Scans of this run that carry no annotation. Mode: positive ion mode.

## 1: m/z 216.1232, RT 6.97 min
• 79.0544,520
• 86.0965,254
• 107.0489,78
• 128.1070,159
• 139.0753,999
• 167.0702,163
• 170.1175,242
• 185.0808,209
• 197.9551,80
• 199.0965,199

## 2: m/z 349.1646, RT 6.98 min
• 101.0598,999
• 183.1169,85
• 229.1221,79
• 257.1538,107
• 285.1478,132
• 303.1584,122
• 313.1422,104
• 331.1527,188
• 331.1902,118
• 349.1630,320

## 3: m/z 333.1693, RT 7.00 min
• 227.1074,250
• 227.1427,249
• 241.1217,273
• 255.1367,248
• 269.1534,278
• 273.1488,271
• 287.1640,396
• 297.1481,246
• 315.1584,501
• 333.1692,999

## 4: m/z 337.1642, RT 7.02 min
• 213.1278,289
• 231.1370,261
• 245.1538,255
• 259.1326,999
• 273.1486,331
• 291.1588,194
• 301.1432,327
• 319.1536,671
• 319.1907,218
• 337.1636,509

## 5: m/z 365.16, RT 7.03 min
• 213.1270,317
• 255.1386,339
• 287.1282,327
• 301.1432,382
• 301.1795,464
• 319.1539,350
• 329.1746,485
• 347.1486,421
• 347.1866,564
• 365.1581,999

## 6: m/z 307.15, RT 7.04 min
• 119.0856,393
• 147.0803,239
• 151.0757,291
• 159.1170,285
• 187.1112,269
• 243.1388,305
• 261.1480,364
• 289.1428,433
• 289.1793,438
• 307.1527,999

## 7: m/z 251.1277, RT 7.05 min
• 107.0856,116
• 117.0911,142
• 125.0235,182
• 149.0961,317
• 161.0727,152
• 191.1066,145
• 193.0862,218
• 209.1173,343
• 237.1126,178
• 251.1275,999

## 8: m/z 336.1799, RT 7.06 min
• 199.1118,85
• 213.1274,103
• 241.1223,277
• 255.1379,359
• 259.0966,76
• 259.1326,159
• 273.1482,91
• 283.1327,136
• 301.1429,999
• 319.1538,819

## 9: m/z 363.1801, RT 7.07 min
• 115.0753,262
• 257.1525,264
• 271.1690,241
• 285.1483,297
• 299.1636,429
• 303.1585,224
• 317.1745,359
• 327.1588,366
• 345.1694,550
• 363.1799,999

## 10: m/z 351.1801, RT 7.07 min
• 107.0855,338
• 231.1385,374
• 245.1546,376
• 259.1685,356
• 273.1483,457
• 287.1641,565
• 305.1736,381
• 315.1587,580
• 333.1696,929
• 351.1801,999

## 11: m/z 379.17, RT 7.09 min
• 133.1011,251
• 157.1013,282
• 255.1370,275
• 269.1536,300
• 301.1427,335
• 315.1581,445
• 333.1698,299
• 343.1537,441
• 361.1631,575
• 379.1739,999

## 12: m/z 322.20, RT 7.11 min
• 115.0755,33
• 121.0650,127
• 124.0759,77
• 138.0913,36
• 192.1385,28
• 220.1328,50
• 286.1790,44
• 304.1903,264
• 305.1371,31
• 322.2012,999

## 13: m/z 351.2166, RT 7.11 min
• 173.1326,261
• 185.1324,266
• 213.1276,303
• 241.1951,323
• 259.2054,315
• 269.1898,999
• 287.2002,732
• 315.1957,350
• 333.2066,254
• 351.2162,206

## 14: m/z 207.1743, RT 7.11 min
• 95.0855,182
• 99.0804,572
• 107.0856,244
• 111.0804,281
• 119.0856,281
• 133.1011,267
• 147.1168,201
• 149.1324,227
• 151.1118,206
• 207.1743,999

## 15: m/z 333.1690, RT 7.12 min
• 145.1012,218
• 185.1331,227
• 213.1283,210
• 227.1427,223
• 241.1592,214
• 269.1532,328
• 287.1636,470
• 297.1475,207
• 315.1587,441
• 333.1692,999

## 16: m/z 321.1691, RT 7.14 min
• 119.0854,182
• 145.1010,186
• 229.1220,182
• 243.1372,249
• 257.1534,363
• 261.1481,196
• 275.1639,285
• 285.1481,230
• 303.1584,559
• 321.1685,999

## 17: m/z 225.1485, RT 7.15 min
• 95.0855,112
• 107.0855,148
• 109.1012,999
• 121.1011,181
• 147.1168,236
• 149.0962,281
• 165.1275,172
• 189.1275,155
• 207.1381,191
• 225.1482,305

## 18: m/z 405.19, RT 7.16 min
• 107.0854,126
• 211.1121,133
• 299.1635,132
• 323.1637,170
• 327.1591,129
• 341.1752,216
• 359.1862,146
• 369.1683,153
• 387.1787,279
• 405.1944,999

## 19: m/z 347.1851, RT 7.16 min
• 255.1380,242
• 269.1520,258
• 283.1685,371
• 287.1635,539
• 301.1423,284
• 301.1786,302
• 311.1632,259
• 329.1370,338
• 329.1744,826
• 347.1851,999

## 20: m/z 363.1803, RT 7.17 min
• 115.0755,171
• 171.1167,173
• 257.1522,200
• 271.1692,194
• 285.1480,203
• 299.1635,342
• 317.1748,225
• 327.1586,323
• 345.1701,450
• 363.1795,999

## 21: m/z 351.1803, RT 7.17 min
• 101.0598,999
• 133.1013,159
• 185.1314,160
• 245.1906,212
• 273.1486,172
• 287.1637,330
• 305.1737,194
• 315.1584,206
• 333.1694,366
• 351.1791,462

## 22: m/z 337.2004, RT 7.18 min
• 97.0284,321
• 129.0547,67
• 151.0754,328
• 175.1117,69
• 189.1273,115
• 207.1380,194
• 217.1225,55
• 235.1328,999
• 305.1738,95
• 337.2007,915

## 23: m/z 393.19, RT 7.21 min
• 97.0648,266
• 107.0855,280
• 269.1534,371
• 297.1461,382
• 301.1426,242
• 329.1744,447
• 347.1877,263
• 357.1695,354
• 375.1813,502
• 393.1894,999

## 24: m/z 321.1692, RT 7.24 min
• 105.0700,152
• 159.1171,164
• 173.1323,183
• 243.1371,174
• 257.1534,270
• 261.1479,153
• 275.1635,252
• 285.1476,201
• 303.1584,447
• 321.1685,999

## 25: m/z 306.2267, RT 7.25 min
• 86.0603,36
• 88.0756,82
• 160.1335,46
• 186.1488,44
• 202.1216,60
• 214.1354,77
• 232.1544,999
• 278.2317,114
• 288.2168,175
• 289.1434,45

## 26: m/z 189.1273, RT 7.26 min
• 105.0699,58
• 119.0855,101
• 145.1011,193
• 147.0802,54
• 147.1169,214
• 156.0934,231
• 159.1170,105
• 171.1168,545
• 174.1039,54
• 189.1273,999

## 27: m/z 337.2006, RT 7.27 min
• 97.0284,323
• 151.0755,324
• 175.1119,75
• 189.1275,121
• 207.1380,155
• 217.1226,55
• 235.1329,999
• 305.1744,93
• 319.1903,55
• 337.2006,943

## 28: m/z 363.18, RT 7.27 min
• 171.1166,232
• 257.1530,215
• 267.1375,172
• 281.1527,201
• 285.1478,294
• 299.1637,363
• 317.1746,260
• 327.1587,331
• 345.1695,525
• 363.1794,999

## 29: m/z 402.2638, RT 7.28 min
• 112.0757,211
• 130.0864,259
• 151.0754,196
• 163.0754,652
• 171.1169,999
• 173.1326,603
• 211.1483,185
• 337.2158,224
• 384.2537,959
• 402.2644,724

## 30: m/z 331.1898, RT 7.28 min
• 157.1011,96
• 159.1172,86
• 171.1169,85
• 211.1122,100
• 257.1168,110
• 285.1482,113
• 285.1845,126
• 313.1435,113
• 313.1792,349
• 331.1904,999

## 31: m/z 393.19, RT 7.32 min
• 81.0701,360
• 107.0855,249
• 119.0858,230
• 195.1166,212
• 255.1376,273
• 315.1586,324
• 329.1743,363
• 357.1710,261
• 375.1791,350
• 393.1908,999

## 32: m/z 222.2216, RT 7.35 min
• 81.0700,145
• 93.0699,85
• 95.0855,115
• 107.0855,94
• 109.1012,128
• 121.1012,456
• 123.1168,83
• 135.1168,999
• 149.1326,307
• 205.1952,423

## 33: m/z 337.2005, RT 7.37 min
• 97.0284,298
• 129.0547,66
• 151.0754,334
• 175.1117,73
• 189.1275,117
• 207.1381,172
• 217.1227,68
• 235.1329,999
• 305.1733,100
• 337.2007,960

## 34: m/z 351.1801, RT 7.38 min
• 107.0857,430
• 119.0854,438
• 133.1014,461
• 171.1165,471
• 273.1482,458
• 287.1636,614
• 305.1741,627
• 315.1581,665
• 333.1683,655
• 351.1785,999

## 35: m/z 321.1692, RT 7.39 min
• 107.0855,230
• 145.1014,223
• 171.1169,231
• 243.1377,337
• 257.1534,372
• 261.1483,302
• 275.1640,321
• 285.1493,240
• 303.1584,520
• 321.1687,999

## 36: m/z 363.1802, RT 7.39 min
• 107.0854,198
• 197.1331,168
• 243.1385,193
• 271.1685,212
• 285.1481,293
• 299.1637,306
• 317.1739,219
• 327.1584,265
• 345.1697,511
• 363.1797,999

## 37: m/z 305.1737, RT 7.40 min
• 129.0183,999
• 143.0341,221
• 185.0811,383
• 201.1277,169
• 227.1420,151
• 245.1524,188
• 259.1697,154
• 263.1640,529
• 287.1636,366
• 305.1740,692

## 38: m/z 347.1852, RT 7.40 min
• 121.1013,138
• 157.1019,137
• 241.1228,128
• 269.1528,157
• 283.1683,236
• 301.1789,206
• 311.1631,213
• 329.1367,179
• 329.1742,422
• 347.1848,999

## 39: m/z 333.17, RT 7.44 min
• 145.1015,248
• 227.1432,244
• 231.1126,246
• 255.1383,249
• 269.1534,280
• 273.1485,265
• 287.1635,328
• 315.1584,623
• 315.1956,240
• 333.1691,999

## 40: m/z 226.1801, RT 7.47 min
• 81.0701,226
• 83.0857,203
• 95.0856,196
• 97.1013,122
• 107.0856,166
• 121.1013,157
• 163.1483,329
• 180.1748,716
• 208.1697,135
• 226.1802,999

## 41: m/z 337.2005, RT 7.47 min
• 97.0284,310
• 129.0545,70
• 151.0755,332
• 175.1118,58
• 189.1275,104
• 207.1381,165
• 217.1227,49
• 235.1330,999
• 305.1738,113
• 337.2007,894

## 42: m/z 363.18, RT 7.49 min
• 107.0859,242
• 257.1534,275
• 271.1689,278
• 285.1478,333
• 299.1630,480
• 303.1584,238
• 317.1740,340
• 327.1583,279
• 345.1693,568
• 363.1789,999

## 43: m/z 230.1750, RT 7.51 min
• 93.0699,49
• 97.0648,63
• 107.0856,68
• 135.1168,323
• 152.1434,160
• 153.1274,202
• 163.1117,65
• 170.1539,63
• 180.1382,62
• 198.1488,999

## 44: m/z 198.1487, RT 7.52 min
• 81.0700,163
• 93.0699,251
• 95.0855,175
• 97.0648,203
• 107.0857,345
• 135.1168,869
• 152.1433,765
• 153.1272,373
• 170.1537,160
• 198.1487,999

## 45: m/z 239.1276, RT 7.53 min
• 83.0857,40
• 95.0492,49
• 105.0336,999
• 133.1011,47
• 161.0960,42
• 163.0754,929
• 179.1066,72
• 194.1177,104
• 207.1018,53
• 239.1257,51

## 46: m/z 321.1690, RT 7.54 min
• 81.0698,203
• 171.1170,218
• 215.1442,209
• 243.1384,353
• 257.1539,313
• 261.1488,261
• 275.1640,361
• 285.1485,281
• 303.1585,564
• 321.1694,999

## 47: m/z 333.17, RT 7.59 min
• 145.1012,199
• 157.1015,217
• 227.1428,219
• 241.1216,216
• 269.1530,337
• 287.1638,280
• 297.1482,216
• 315.1582,495
• 315.1956,199
• 333.1689,999

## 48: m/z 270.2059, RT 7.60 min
• 83.0856,66
• 98.0965,27
• 100.1120,125
• 107.0855,43
• 124.1121,149
• 125.0960,31
• 152.1070,222
• 153.0911,26
• 170.1176,999
• 252.1956,355

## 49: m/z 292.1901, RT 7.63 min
• 79.0544,107
• 81.0700,646
• 107.0856,262
• 109.0648,314
• 124.1121,45
• 135.0808,55
• 152.1072,51
• 153.0907,88
• 184.1334,201
• 292.1899,999

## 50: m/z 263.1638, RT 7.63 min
• 119.0856,69
• 133.1012,62
• 147.0805,119
• 159.1169,53
• 161.0961,114
• 189.0909,79
• 203.1432,90
• 207.1017,95
• 245.1537,60
• 263.1639,999

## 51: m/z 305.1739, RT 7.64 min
• 129.0182,779
• 157.1014,196
• 177.1276,228
• 185.0808,248
• 203.1075,201
• 227.1429,206
• 245.1530,219
• 259.1685,369
• 287.1635,515
• 305.1739,999

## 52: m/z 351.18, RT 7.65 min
• 98.9841,435
• 133.1013,625
• 151.1124,438
• 171.1170,414
• 273.1483,408
• 287.1633,467
• 305.1743,396
• 315.1578,524
• 333.1676,599
• 351.1785,999

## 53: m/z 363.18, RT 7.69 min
• 197.1325,194
• 257.1539,296
• 271.1694,204
• 285.1484,334
• 299.1632,318
• 303.1584,267
• 317.1749,307
• 327.1578,259
• 345.1694,382
• 363.1789,999

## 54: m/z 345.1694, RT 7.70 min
• 93.0699,105
• 121.1013,112
• 239.1071,113
• 253.1584,103
• 271.1698,106
• 281.1537,104
• 285.1487,158
• 299.1638,332
• 327.1591,287
• 345.1689,999

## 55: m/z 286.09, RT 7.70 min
• 182.0496,152
• 194.0496,597
• 248.0972,25
• 250.1122,999
• 268.2048,25
• 286.0912,105

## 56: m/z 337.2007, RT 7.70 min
• 97.0285,279
• 151.0756,310
• 189.1277,201
• 217.1231,210
• 235.1332,911
• 269.1536,222
• 287.1636,231
• 319.1540,257
• 319.1906,337
• 337.2003,999

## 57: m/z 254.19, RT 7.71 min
• 83.0605,23
• 91.0325,32
• 198.0809,999
• 254.1900,697

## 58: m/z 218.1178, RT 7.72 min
• 86.0601,61
• 87.0442,216
• 125.0597,140
• 146.0601,912
• 158.0814,276
• 158.0965,350
• 168.0812,84
• 186.0915,999
• 200.1069,110
• 218.1180,362

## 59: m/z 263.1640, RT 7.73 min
• 119.0855,79
• 133.1012,78
• 147.0804,114
• 161.0963,130
• 189.0914,80
• 203.1062,63
• 203.1434,89
• 207.1018,132
• 245.1538,79
• 263.1637,999

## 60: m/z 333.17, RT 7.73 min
• 107.0856,307
• 133.1013,250
• 157.1015,236
• 213.1278,256
• 269.1540,306
• 287.1636,432
• 297.1480,241
• 315.1579,565
• 315.1948,272
• 333.1683,999

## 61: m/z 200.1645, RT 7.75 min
• 81.0701,999
• 85.0649,519
• 95.0856,983
• 105.0700,143
• 119.0856,143
• 121.1012,139
• 123.1168,180
• 147.1169,578
• 165.1276,422
• 183.1380,221

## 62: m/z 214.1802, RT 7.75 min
• 81.0701,443
• 95.0857,232
• 105.0700,126
• 119.0856,154
• 121.1010,97
• 147.1169,342
• 165.1274,163
• 182.1544,245
• 197.1541,161
• 214.1803,999

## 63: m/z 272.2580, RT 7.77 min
• 87.0442,207
• 114.0914,9
• 132.1020,10
• 186.2218,206
• 272.2590,999

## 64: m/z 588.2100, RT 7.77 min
• 89.0597,33
• 93.0701,25
• 94.0651,38
• 95.0857,28
• 105.0702,24
• 136.1120,668
• 178.1219,34
• 196.1333,999
• 305.1537,27
• 588.2073,279

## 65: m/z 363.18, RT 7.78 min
• 243.1371,162
• 257.1536,190
• 271.1681,188
• 285.1476,184
• 299.1633,346
• 303.1584,183
• 317.1744,279
• 327.1578,325
• 345.1703,484
• 363.1787,999

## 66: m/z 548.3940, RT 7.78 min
• 81.0699,11
• 94.0650,22
• 95.0854,24
• 105.0698,19
• 122.0964,333
• 164.1068,26
• 182.1176,298
• 296.2213,36
• 530.3828,32
• 548.3943,999

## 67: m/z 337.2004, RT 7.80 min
• 97.0284,204
• 151.0754,305
• 189.1274,111
• 207.1378,140
• 217.1227,80
• 235.1328,767
• 273.1847,92
• 281.1277,87
• 319.1536,80
• 337.2000,999

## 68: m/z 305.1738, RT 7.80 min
• 129.0182,856
• 163.0754,261
• 185.0810,288
• 205.1223,276
• 227.1435,209
• 245.1176,250
• 245.1535,277
• 259.1671,271
• 287.1635,545
• 305.1738,999

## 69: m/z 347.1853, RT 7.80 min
• 171.1166,178
• 199.1115,145
• 269.1530,176
• 283.1683,255
• 287.1631,186
• 301.1787,344
• 311.1630,201
• 329.1373,142
• 329.1742,450
• 347.1849,999

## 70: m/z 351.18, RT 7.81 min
• 98.9841,615
• 107.0852,445
• 171.1166,442
• 273.1482,548
• 287.1638,466
• 291.1588,532
• 305.1740,441
• 315.1586,625
• 333.1681,753
• 351.1780,999

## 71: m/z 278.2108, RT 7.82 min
• 81.0700,432
• 93.0699,465
• 95.0855,790
• 109.1012,360
• 119.0855,318
• 121.1012,328
• 147.1168,334
• 191.1793,324
• 260.2008,375
• 278.2136,999

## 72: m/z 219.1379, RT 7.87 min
• 105.0700,131
• 119.0855,142
• 131.0856,263
• 145.1012,456
• 159.0805,317
• 159.1169,271
• 173.1326,947
• 201.0906,139
• 201.1276,132
• 219.1380,999

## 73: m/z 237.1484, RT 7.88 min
• 131.0860,106
• 135.0803,71
• 145.1013,169
• 159.1166,75
• 173.1326,566
• 177.0912,79
• 177.1279,88
• 191.1432,184
• 219.1382,999
• 237.1484,271

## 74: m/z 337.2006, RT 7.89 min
• 97.0285,256
• 151.0754,324
• 175.1118,79
• 189.1276,120
• 207.1379,157
• 217.1228,68
• 235.1329,864
• 305.1741,104
• 319.1904,73
• 337.2008,999

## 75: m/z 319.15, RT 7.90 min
• 118.0862,387
• 129.0184,212
• 171.1169,249
• 185.1323,198
• 255.1380,211
• 259.1320,216
• 273.1480,312
• 301.1425,405
• 301.1782,258
• 319.1528,999

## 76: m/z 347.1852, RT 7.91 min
• 145.1014,135
• 199.1120,126
• 241.1573,161
• 269.1537,199
• 283.1690,246
• 301.1797,226
• 311.1637,246
• 329.1378,127
• 329.1745,414
• 347.1849,999

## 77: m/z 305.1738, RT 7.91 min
• 129.0183,475
• 151.0757,184
• 185.0809,163
• 227.1431,125
• 241.1585,145
• 245.1170,131
• 245.1540,208
• 259.1689,250
• 287.1640,310
• 305.1741,999

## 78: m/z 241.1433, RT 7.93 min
• 107.0855,80
• 123.0805,101
• 131.0856,93
• 149.0961,67
• 159.0807,82
• 163.1118,76
• 167.1068,252
• 177.0909,123
• 191.1067,449
• 209.1173,999

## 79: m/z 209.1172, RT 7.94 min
• 107.0856,180
• 121.1014,203
• 123.0808,228
• 131.0855,233
• 149.0963,326
• 163.1118,999
• 167.1068,341
• 177.0914,240
• 191.1067,754
• 209.1171,912

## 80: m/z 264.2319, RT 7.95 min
• 219.1746,999
• 264.2316,395

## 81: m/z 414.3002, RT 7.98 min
• 81.0575,53
• 93.0702,36
• 94.0652,37
• 95.0493,53
• 96.0808,963
• 98.0965,76
• 126.0913,39
• 320.2585,67
• 396.2900,172
• 414.3006,999

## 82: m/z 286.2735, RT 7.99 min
• 83.0492,17
• 101.0597,117
• 146.1173,10
• 186.2217,127
• 286.2737,999

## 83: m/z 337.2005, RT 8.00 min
• 97.0285,217
• 133.1013,83
• 151.0755,304
• 175.1118,77
• 189.1272,135
• 207.1379,144
• 235.1328,846
• 305.1742,107
• 319.1864,70
• 337.2007,999

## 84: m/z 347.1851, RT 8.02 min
• 227.1432,156
• 255.1381,163
• 269.1545,160
• 283.1691,224
• 287.1637,221
• 301.1793,303
• 311.1639,151
• 329.1373,180
• 329.1744,473
• 347.1844,999

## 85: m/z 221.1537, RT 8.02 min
• 99.0440,348
• 105.0700,294
• 119.0857,372
• 133.1013,363
• 161.0962,350
• 161.1328,302
• 177.1274,290
• 193.1588,971
• 203.1431,275
• 221.1534,999

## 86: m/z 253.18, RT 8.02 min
• 119.0854,141
• 123.0804,124
• 125.0595,121
• 133.1011,142
• 151.0756,160
• 177.1279,205
• 179.1434,146
• 193.1585,264
• 221.1538,999
• 253.1785,330

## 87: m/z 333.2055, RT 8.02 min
• 241.1583,258
• 255.1737,232
• 265.1591,320
• 269.1531,229
• 283.1686,690
• 287.1636,388
• 301.1787,999
• 315.1580,353
• 315.1948,328
• 333.2040,478

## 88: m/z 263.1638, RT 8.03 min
• 119.0856,87
• 147.0806,104
• 157.1013,81
• 161.0966,107
• 185.0965,82
• 203.1068,115
• 203.1435,126
• 245.1171,102
• 245.1540,118
• 263.1638,999

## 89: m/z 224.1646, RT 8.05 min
• 136.0757,17
• 150.0913,31
• 152.1071,37
• 163.0994,33
• 164.1070,205
• 178.1226,43
• 180.1386,14
• 206.1541,665
• 224.1647,999

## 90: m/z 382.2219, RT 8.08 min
• 147.1167,86
• 195.1378,91
• 273.1846,226
• 283.1691,89
• 291.1945,173
• 301.1788,261
• 319.1897,178
• 329.1744,70
• 347.1855,999
• 365.1964,540

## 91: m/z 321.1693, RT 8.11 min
• 107.0856,219
• 123.0808,252
• 215.1435,270
• 243.1384,278
• 257.1532,248
• 261.1484,251
• 275.1637,310
• 289.1436,221
• 303.1582,514
• 321.1682,999

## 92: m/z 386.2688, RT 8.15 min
• 112.0757,114
• 119.0855,64
• 121.1012,43
• 130.0862,113
• 133.1012,57
• 151.0754,89
• 163.0754,277
• 173.1326,42
• 175.1482,100
• 386.2691,999

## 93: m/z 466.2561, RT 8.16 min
• 81.0701,92
• 95.0855,84
• 107.0855,81
• 109.1012,111
• 121.1012,88
• 125.0961,389
• 135.1167,89
• 233.1900,80
• 251.2004,337
• 325.2371,999

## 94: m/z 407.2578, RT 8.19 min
• 81.0700,143
• 95.0492,224
• 105.0699,187
• 107.0856,137
• 145.1013,214
• 151.0755,131
• 157.1009,178
• 159.1168,165
• 171.1165,181
• 407.2576,999

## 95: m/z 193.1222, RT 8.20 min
• 91.0542,261
• 105.0698,167
• 117.0697,87
• 119.0856,944
• 120.0525,100
• 133.1012,999
• 147.1167,96
• 151.1114,95
• 161.0961,240
• 193.1224,463

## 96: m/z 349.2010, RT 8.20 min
• 105.0698,232
• 151.0755,999
• 197.1324,277
• 241.1951,324
• 243.1741,269
• 285.1844,704
• 303.1948,253
• 313.1794,251
• 331.1903,440
• 349.2000,510

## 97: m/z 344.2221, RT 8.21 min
• 98.0600,234
• 123.0806,72
• 157.1009,119
• 159.1169,82
• 185.0962,944
• 202.1227,214
• 273.1635,112
• 291.1731,75
• 326.2131,73
• 344.2236,999

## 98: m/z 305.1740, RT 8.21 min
• 129.0182,928
• 175.1480,348
• 185.0805,320
• 185.1326,313
• 203.1069,313
• 245.1168,312
• 245.1540,340
• 259.1683,335
• 287.1632,572
• 305.1735,999

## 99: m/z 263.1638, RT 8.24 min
• 119.0857,77
• 133.1011,72
• 147.0802,88
• 161.0962,106
• 189.0912,85
• 203.1066,143
• 203.1431,82
• 207.1014,72
• 245.1534,176
• 263.1636,999

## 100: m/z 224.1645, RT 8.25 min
• 136.0757,21
• 138.0914,40
• 148.0753,22
• 150.0911,31
• 152.1069,35
• 163.0991,26
• 164.1070,217
• 178.1220,52
• 206.1540,743
• 224.1647,999

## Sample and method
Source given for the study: environmental samples
MS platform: Q Exactive
Study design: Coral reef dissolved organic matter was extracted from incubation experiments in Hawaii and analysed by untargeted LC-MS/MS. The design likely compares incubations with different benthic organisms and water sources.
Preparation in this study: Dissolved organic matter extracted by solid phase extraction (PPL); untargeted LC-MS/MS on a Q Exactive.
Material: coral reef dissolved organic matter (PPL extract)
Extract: solid phase extraction PPL
Setting: coral reef incubation experiment
Project: Coral reef DOM - REACTOME Hawaii 2017
Tags: Coral, Incubation, Marine DOM
MassIVE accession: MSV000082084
